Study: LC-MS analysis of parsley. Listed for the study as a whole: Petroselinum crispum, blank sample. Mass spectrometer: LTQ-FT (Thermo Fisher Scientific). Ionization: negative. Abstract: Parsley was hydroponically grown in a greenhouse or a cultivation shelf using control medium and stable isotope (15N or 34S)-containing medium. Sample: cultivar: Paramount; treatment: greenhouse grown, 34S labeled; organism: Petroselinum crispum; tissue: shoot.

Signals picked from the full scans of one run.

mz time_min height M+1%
765.2464 34.73 6.4e4 31
487.1463 34.73 2.9e4 21
881.2940 34.73 2.8e4 35
383.1023 34.73 2.1e4 16
887.2677 34.73 1.8e4 34
659.2032 34.77 6.3e4 27
977.4089 34.77 3.9e4 41
657.2074 34.77 3.6e4 25
385.0980 34.77 2.8e4 17
451.1827 34.77 2.7e4 23
837.2677 34.81 4.5e4 33
507.2091 34.81 4.0e4 19
363.1664 34.81 2.1e4 -
343.1039 34.81 2.1e4 -
525.1834 34.85 2.9e4 -
929.3877 34.85 1.8e4 40
667.1721 34.89 2.4e4 31
999.2632 34.89 1.8e4 47
1223.3335 34.93 2.4e4 62
491.1202 34.93 2.1e4 19
443.1929 34.97 6.2e4 21
925.3565 34.97 3.6e4 45
927.3729 34.97 1.8e4 43
655.1720 35.01 6.2e4 25
859.3463 35.01 5.7e4 41
653.1761 35.01 3.2e4 28
414.1047 35.01 2.7e4 19
933.2879 35.01 2.0e4 39
833.2365 35.05 8.1e4 47
889.3350 35.05 5.4e4 38
526.1810 35.05 2.3e4 -
581.5664 35.05 2.3e4 -
865.2988 35.05 1.8e4 39
613.8738 35.05 1.8e4 -
803.2630 35.08 2.3e4 34
1069.3062 35.12 6.0e4 54
623.1625 35.12 5.7e4 29
891.2476 35.12 5.7e4 57
891.3027 35.12 2.6e4 -
625.1992 35.12 2.3e4 25
445.1206 35.12 2.2e4 32
627.2151 35.12 2.1e4 28
891.2186 35.12 2.0e4 38
446.1313 35.12 1.9e4 -
1087.3168 35.15 4.4e4 55
641.1734 35.15 3.8e4 48
929.2341 35.15 3.3e4 46
1327.4761 35.15 2.4e4 61
913.2598 35.15 2.4e4 34
791.2993 35.15 2.3e4 35
941.3514 35.15 1.9e4 -
666.1688 35.15 1.8e4 -
650.0157 35.15 1.7e4 -
965.3876 35.19 1.1e5 41
565.2512 35.19 5.2e4 22
435.1880 35.19 4.1e4 -
445.1436 35.19 4.0e4 -
847.2526 35.19 3.0e4 37
897.2667 35.19 2.7e4 47
813.2810 35.19 2.6e4 36
445.1463 35.19 2.5e4 -
769.2784 35.19 2.1e4 34
581.6047 35.19 1.8e4 -
807.2944 35.19 1.8e4 29
721.2570 35.23 6.5e4 22
949.3198 35.23 5.2e4 44
851.3565 35.23 4.9e4 47
795.3323 35.23 3.6e4 55
451.2191 35.23 3.1e4 21
823.2890 35.23 2.5e4 31
479.1778 35.23 1.9e4 -
1071.2859 35.23 1.8e4 -
927.3358 35.27 4.5e4 42
907.3086 35.27 4.3e4 45
1131.4007 35.27 3.5e4 46
1125.3536 35.27 2.5e4 50
391.1980 35.27 2.0e4 -
863.2830 35.31 9.7e4 37
519.1364 35.31 6.6e4 20
475.1465 35.31 4.3e4 -
731.2621 35.31 3.0e4 38
461.1671 35.31 2.7e4 -
685.2569 35.31 2.5e4 32
783.3669 35.31 2.4e4 37
1247.3552 35.31 2.3e4 49
849.3413 35.31 2.3e4 38
791.2629 35.31 2.3e4 45
395.1928 35.31 2.2e4 -
625.1417 35.31 2.1e4 28
803.3566 35.31 1.9e4 39
797.3457 35.35 8.8e4 29
741.3558 35.35 6.9e4 29
847.2156 35.35 6.3e4 33
801.2099 35.35 3.5e4 34
761.3454 35.35 2.5e4 -
817.3349 35.38 9.7e4 33
867.3145 35.38 4.3e4 35
899.3404 35.38 2.8e4 47
871.3459 35.38 2.3e4 45
697.2566 35.38 2.2e4 26
849.3611 35.38 2.1e4 35
939.3721 35.38 1.9e4 49
677.2671 35.38 1.9e4 -
503.1777 35.42 1.0e5 20
703.2093 35.42 8.2e4 28
663.2148 35.42 6.2e4 26
735.2352 35.42 6.0e4 35
449.2034 35.42 4.7e4 18
345.1195 35.42 4.1e4 12
391.1251 35.42 2.6e4 20
463.1465 35.42 1.8e4 22
577.2720 35.46 9.3e4 24
779.2983 35.46 3.5e4 29
505.1934 35.46 2.4e4 27
689.2667 35.46 2.3e4 30
493.2295 35.46 2.1e4 31
329.0882 35.50 5.6e4 14
571.1315 35.50 2.8e4 25
615.1572 35.50 2.6e4 25
597.1467 35.54 2.3e4 26
295.1401 35.58 2.6e4 11
527.2353 35.58 2.3e4 22
725.2150 35.62 5.0e4 27
581.2457 35.62 3.5e4 22
509.1881 35.62 2.9e4 18
609.2043 35.62 2.1e4 28
679.2098 35.62 1.8e4 36
585.1466 35.66 5.6e4 26
525.2197 35.66 2.4e4 -
533.2456 35.66 2.3e4 -
647.2560 35.70 8.4e4 27
509.2246 35.70 5.0e4 21
979.2946 35.70 3.6e4 51
1133.3055 35.70 3.1e4 53
645.2408 35.70 2.9e4 37
593.2094 35.70 2.6e4 24
745.2200 35.70 1.9e4 37
763.3030 35.73 6.1e4 32
847.2885 35.73 3.5e4 34
677.2304 35.73 2.3e4 26
377.1457 35.73 2.1e4 20
585.1833 35.76 3.8e4 24
881.3300 35.76 2.6e4 37
473.2065 35.80 6.0e4 20
519.2121 35.80 3.8e4 24
641.1733 35.80 3.2e4 29
965.3153 35.80 2.4e4 44
455.1959 35.80 2.4e4 -
797.3490 35.80 2.3e4 -
526.1921 35.80 2.2e4 -
891.3170 35.84 5.7e4 38
711.3453 35.84 3.8e4 36
805.3144 35.84 3.6e4 35
909.2311 35.84 3.4e4 52
725.2880 35.84 1.9e4 32
581.6027 35.84 1.8e4 -
795.2575 35.84 1.7e4 -
417.0897 35.88 1.8e4 39
647.2775 35.91 7.1e4 32
526.1836 35.91 2.7e4 -
649.9893 35.91 2.5e4 -
937.3564 35.91 1.9e4 51
418.1008 35.91 1.9e4 -
613.8794 35.91 1.9e4 -
690.6118 35.91 1.8e4 -
1253.3300 35.95 6.8e4 57
759.1999 35.95 4.1e4 25
581.5684 35.95 2.8e4 -
981.3106 35.95 2.2e4 42
480.4283 35.95 2.1e4 -
841.2979 35.95 2.1e4 37
665.2304 35.99 3.8e4 28
941.3146 35.99 3.7e4 38
735.2724 35.99 3.0e4 27
913.3207 35.99 2.9e4 36
817.2411 35.99 2.8e4 39
526.1764 35.99 2.0e4 -
883.2149 36.03 4.5e4 39
425.1660 36.03 3.7e4 -
1083.3417 36.03 2.4e4 37
857.1975 36.03 2.0e4 50
853.2985 36.07 6.7e4 35
481.1933 36.07 3.0e4 -
887.3402 36.07 2.7e4 33
435.1878 36.07 2.3e4 -
873.1703 36.07 2.2e4 -
581.5812 36.07 1.9e4 -
650.0042 36.07 1.7e4 -
855.2779 36.07 1.7e4 -
923.3046 36.11 5.7e4 43
761.2155 36.11 3.3e4 32
725.2517 36.11 1.8e4 27
509.2247 36.11 1.8e4 -
957.3089 36.15 9.3e4 34
517.1568 36.15 7.5e4 22
979.2574 36.15 6.6e4 43
883.2509 36.15 4.1e4 42
417.0959 36.15 3.4e4 -
849.2672 36.15 2.0e4 39
897.3243 36.15 1.9e4 39
1013.2779 36.18 8.9e4 48
719.2410 36.18 2.0e4 33
517.1205 36.22 7.3e4 18
655.1522 36.22 4.9e4 26
473.1305 36.22 4.2e4 20
511.1464 36.26 3.4e4 22
875.2460 36.26 2.8e4 32
579.1938 36.26 2.7e4 28
465.1409 36.26 2.3e4 25
477.1618 36.26 2.0e4 -
771.1990 36.26 2.0e4 38
563.2350 36.29 3.1e4 -
431.1563 36.29 1.9e4 19
661.1988 36.33 2.2e4 29
509.1882 36.37 2.1e4 20
495.1724 36.37 1.9e4 -
461.1668 36.40 7.9e4 17
437.2033 36.40 3.9e4 23
657.2978 36.40 2.7e4 30
409.1720 36.40 2.2e4 22
527.2353 36.40 2.1e4 30
847.2154 36.40 1.8e4 36
883.3086 36.40 1.7e4 47
659.2406 36.44 3.0e4 28
711.1416 36.44 2.6e4 27
455.0979 36.44 2.0e4 -
837.3033 36.48 8.8e4 41
751.2674 36.48 2.8e4 29
497.1880 36.48 2.7e4 27
719.2984 36.48 1.8e4 32
885.3606 36.51 5.3e4 41
377.1457 36.51 2.6e4 18
797.2725 36.51 1.8e4 41
587.2563 36.56 9.3e4 25
811.3246 36.56 3.2e4 38
671.2772 36.56 3.1e4 33
455.1775 36.56 1.8e4 -
799.3249 36.56 1.8e4 40
725.2876 36.56 1.8e4 30
679.2465 36.56 1.8e4 30
771.3292 36.60 3.6e4 40
621.2980 36.60 3.5e4 30
751.3611 36.60 2.7e4 33
665.2303 36.60 2.1e4 33
625.2719 36.60 1.9e4 23
777.3397 36.63 5.4e4 33
285.0619 36.67 1.0e5 -
461.1094 36.67 4.1e4 23
525.2196 36.67 3.8e4 23
477.1982 36.67 3.7e4 23
479.1200 36.71 3.4e4 20
393.1771 36.71 2.2e4 18
901.3558 36.71 1.9e4 50
529.2509 36.75 3.2e4 25
341.0882 36.75 2.9e4 17
561.2194 36.79 3.9e4 26
539.1988 36.79 2.5e4 -
475.1462 36.79 2.4e4 24
509.2245 36.82 8.0e4 20
365.1822 36.82 2.4e4 -
487.1463 36.86 8.0e4 21
1093.3626 36.86 2.3e4 57
1131.3419 36.86 1.8e4 58
685.1627 36.90 7.6e4 25
655.1519 36.90 6.4e4 28
847.2893 36.90 4.0e4 44
1219.3016 36.90 3.7e4 63
1067.2907 36.90 3.4e4 53
917.3315 36.90 2.7e4 44
1117.3638 36.90 2.5e4 41
1115.3479 36.90 2.4e4 52
772.1965 36.90 2.4e4 83
1097.3010 36.90 2.4e4 87
943.4038 36.90 2.1e4 42
1249.3130 36.90 1.9e4 57
835.3273 36.90 1.7e4 -
630.1705 36.93 6.1e4 64
935.7493 36.93 5.1e4 20
649.9836 36.93 2.7e4 -
967.4043 36.93 2.2e4 43
989.3157 36.93 2.1e4 42
950.2506 36.93 1.9e4 -
785.2643 36.93 1.7e4 41
1261.3512 36.97 1.0e5 63
793.2207 36.97 8.2e4 89
956.2710 36.97 6.2e4 110
813.2468 36.97 4.9e4 -
1111.3889 36.97 3.6e4 60
1291.3624 36.97 3.1e4 -
526.1724 36.97 2.8e4 -
673.2722 36.97 2.3e4 36
480.4186 36.97 1.9e4 -
1119.3230 37.01 4.5e4 72
1109.3373 37.01 4.1e4 46
526.1651 37.01 2.7e4 -
377.1459 37.01 2.6e4 -
517.2331 37.01 2.5e4 -
1282.8755 37.01 2.0e4 84
480.4125 37.01 1.9e4 -
690.5916 37.01 1.9e4 -
651.1771 37.05 9.4e4 62
757.2574 37.05 6.9e4 37
163.0400 37.05 6.4e4 -
815.2054 37.05 4.7e4 54
805.3151 37.05 4.4e4 37
703.2466 37.05 2.8e4 38
1381.1758 37.05 2.3e4 -
690.6123 37.05 2.2e4 -
736.6504 37.05 2.2e4 -
1169.4369 37.05 2.1e4 -
1159.4124 37.05 1.9e4 -
651.1553 37.05 1.9e4 32
889.3366 37.09 8.6e4 39
563.2355 37.09 7.3e4 26
651.2126 37.09 5.1e4 -
759.2737 37.09 4.2e4 39
791.2998 37.09 3.9e4 41
763.3041 37.09 3.9e4 -
1141.3094 37.09 3.9e4 64
1466.4503 37.09 3.7e4 161
650.0124 37.09 3.4e4 -
130.2414 37.09 3.2e4 -
526.2032 37.09 3.2e4 -
736.6753 37.09 2.7e4 -
1031.3624 37.09 2.6e4 40
814.2437 37.09 2.5e4 96
613.8989 37.09 2.4e4 -
480.4450 37.09 2.3e4 -
325.0977 37.09 2.3e4 -
977.7952 37.09 2.3e4 37
651.2229 37.09 2.3e4 -
325.0877 37.09 2.1e4 -
311.0988 37.09 2.0e4 -
423.0705 37.09 2.0e4 -
409.0984 37.09 1.7e4 -
1303.8997 37.12 9.9e4 139
977.2561 37.12 6.8e4 66
1140.3475 37.12 6.5e4 97
163.0405 37.12 4.8e4 -
831.2941 37.12 4.6e4 43
977.2400 37.12 4.1e4 -
526.1820 37.12 3.4e4 -
327.0979 37.12 3.3e4 17
581.5681 37.12 3.2e4 -
761.2888 37.12 3.2e4 34
1095.3588 37.12 3.0e4 53
673.1759 37.12 2.8e4 29
443.1568 37.12 2.6e4 -
480.4274 37.12 2.3e4 -
685.1993 37.12 2.2e4 38
809.2855 37.12 2.2e4 -
927.3737 37.12 2.2e4 -
552.4899 37.12 1.8e4 -
647.2201 37.15 9.1e4 27
789.3205 37.15 7.6e4 39
533.1157 37.15 5.1e4 25
689.1497 37.15 3.3e4 35
649.9925 37.15 2.9e4 -
1135.4125 37.15 2.6e4 74
769.2203 37.15 2.4e4 34
721.2574 37.15 2.2e4 31
1015.2512 37.15 2.2e4 72
689.2669 37.15 2.1e4 -
675.2148 37.15 2.1e4 -
505.1572 37.15 1.9e4 -
1104.9848 37.15 1.8e4 -
361.0702 37.15 1.8e4 -
775.2680 37.20 4.8e4 42
671.2566 37.20 4.5e4 47
713.2310 37.20 2.8e4 31
997.3581 37.20 2.5e4 43
507.1729 37.20 2.4e4 -
489.1259 37.20 2.1e4 -
639.1943 37.20 2.0e4 -
991.4044 37.23 9.5e4 44
713.3036 37.23 8.3e4 29
731.3139 37.23 3.9e4 43
581.5817 37.23 3.3e4 -
526.1956 37.23 3.0e4 -
650.0022 37.23 2.9e4 -
1039.4046 37.23 2.5e4 41
971.2769 37.23 2.3e4 80
659.2197 37.23 2.3e4 -
613.8924 37.23 2.2e4 -
480.4381 37.23 2.2e4 -
787.2676 37.23 2.0e4 41
773.2529 37.23 2.0e4 35
803.2992 37.23 1.8e4 49
771.2728 37.27 5.2e4 39
665.2672 37.27 4.3e4 27
808.2261 37.27 3.7e4 84
433.2086 37.27 3.4e4 22
645.1761 37.27 3.0e4 -
665.3033 37.27 2.1e4 -
736.6618 37.27 2.0e4 -
1128.3098 37.27 1.8e4 -
293.1246 37.31 6.8e4 12
965.7594 37.31 5.6e4 22
711.3089 37.31 4.1e4 46
445.1721 37.31 3.5e4 17
